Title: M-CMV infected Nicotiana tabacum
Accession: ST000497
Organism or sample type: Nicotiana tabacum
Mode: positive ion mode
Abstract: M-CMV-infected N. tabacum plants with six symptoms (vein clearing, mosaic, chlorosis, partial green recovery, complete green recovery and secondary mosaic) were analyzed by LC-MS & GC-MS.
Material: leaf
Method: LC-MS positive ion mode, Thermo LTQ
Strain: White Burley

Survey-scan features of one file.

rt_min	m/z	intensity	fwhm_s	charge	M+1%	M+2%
4.00	331.6	1.1e4	4	-	-	-
4.00	529.3	1.0e4	3	1	51	-
4.00	300.1	4.4e4	3	-	-	-
4.00	323.4	2.4e4	3	-	-	-
4.00	474.2	2.2e4	3	-	-	-
4.00	410.2	1.5e4	2	-	-	-
4.00	386.2	1.5e4	2	-	-	-
4.00	528.1	1.4e4	2	-	-	-
4.00	299.3	1.2e4	5	-	-	-
4.01	173.1	5.0e4	3	-	-	-
4.01	511.6	1.5e4	3	-	-	-
4.02	839.5	4.8e4	2	1	48	-
4.02	823.4	3.8e4	2	-	-	-
4.02	221.4	2.6e4	3	-	-	-
4.02	295.1	2.4e4	4	-	-	-
4.02	473.2	1.1e4	2	-	-	-
4.02	247.2	3.3e4	2	-	-	-
4.02	413.4	3.0e4	4	-	-	-
4.02	286.4	2.8e4	6	-	-	-
4.02	226.3	2.6e4	3	-	-	-
4.02	840.1	2.1e4	6	1	73	-
4.02	407.6	1.3e4	1	-	-	-
4.02	469.4	1.2e4	3	-	-	-
4.03	224.2	5.5e4	2	-	-	-
4.03	225.2	5.0e4	2	-	-	-
4.03	346.1	4.4e4	2	1	20	-
4.03	308.2	3.0e4	2	-	-	-
4.03	246.2	2.6e4	3	-	-	-
4.03	248.2	1.4e4	3	-	-	-
4.03	351.2	1.3e4	2	-	-	-
4.03	468.3	1.1e4	3	-	-	-
4.03	330.1	1.1e4	5	-	-	-
4.04	837.6	1.1e4	3	-	-	-
4.05	474.8	2.2e4	3	-	-	-
4.05	230.1	1.7e4	4	-	-	-
4.05	414.5	1.3e4	3	-	-	-
4.05	92.2	3.2e4	3	-	-	-
4.05	523.5	1.8e4	3	-	-	-
4.05	524.5	1.4e4	2	-	-	-
4.05	503.3	1.3e4	3	-	-	-
4.05	373.3	1.2e4	4	-	-	-
4.05	512.2	1.1e4	5	-	-	-
4.05	877.4	1.0e4	4	-	-	-
4.05	378.2	1.0e4	5	-	-	-
4.06	368.2	1.5e4	3	-	-	-
4.06	533.6	1.5e4	3	-	-	-
4.06	373.5	1.5e4	3	-	-	-
4.06	525.8	1.4e4	3	-	-	-
4.06	876.1	1.0e4	3	-	-	-
4.07	318.2	1.5e4	2	-	-	-
4.07	339.3	1.2e4	3	-	-	-
4.07	548.3	1.1e4	3	-	-	-
4.08	192.1	3.1e4	4	-	-	-
4.08	317.2	1.1e4	4	-	-	-
4.09	392.2	3.4e4	2	-	-	-
4.09	308.2	2.6e4	2	-	-	-
4.09	539.4	1.3e4	3	-	-	-
4.09	562.3	1.0e4	2	-	-	-
4.09	981.4	2.6e4	3	1	58	28
4.09	257.1	1.3e4	6	-	-	-
4.11	294.3	2.8e4	3	-	-	-
4.11	839.5	2.4e4	3	-	-	-
4.11	486.1	1.5e4	1	-	-	-
4.11	124.0	4.6e4	60	-	-	-
4.11	244.2	2.9e4	2	-	-	-
4.11	235.1	2.5e4	4	-	-	-
4.11	242.2	1.8e4	5	-	-	-
4.11	526.4	1.6e4	4	-	-	-
4.11	269.2	1.4e4	4	-	-	-
4.11	249.2	1.3e4	6	-	-	-
4.11	903.5	1.3e4	2	-	-	-
4.11	874.4	1.3e4	2	-	-	-
4.11	270.2	1.1e4	5	-	-	-
4.11	343.2	1.1e4	5	-	-	-
4.11	538.3	1.0e4	7	-	-	-
4.12	840.0	4.1e4	2	-	-	-
4.12	268.2	3.4e4	2	-	-	-
4.12	273.2	1.4e4	2	-	-	-
4.12	267.3	1.3e4	2	-	-	-
4.12	524.4	1.2e4	5	-	-	-
4.12	245.2	1.2e4	9	-	-	-
4.12	299.2	1.1e4	5	-	-	-
4.12	865.4	1.0e4	2	-	-	-
4.13	837.1	1.6e4	6	-	-	-
4.13	298.2	1.5e4	2	-	-	-
4.14	191.1	3.6e4	2	-	-	-
4.15	251.1	1.5e4	2	-	-	-
4.15	364.3	1.5e4	2	-	-	-
4.16	101.0	2.0e4	52	-	-	-
4.16	492.4	1.4e4	4	-	-	-
4.16	284.2	1.3e4	3	-	-	-
4.16	394.6	1.2e4	3	-	-	-
4.16	519.3	1.1e4	4	-	-	-
4.16	493.4	1.0e4	3	-	-	-
4.17	531.3	4.6e4	2	1	40	22
4.17	294.1	2.7e4	2	-	-	-
4.17	520.2	2.5e4	2	1	50	-
4.17	584.2	2.2e4	2	1	59	-
4.17	525.5	1.7e4	2	-	-	-
4.17	821.8	1.5e4	3	-	-	-
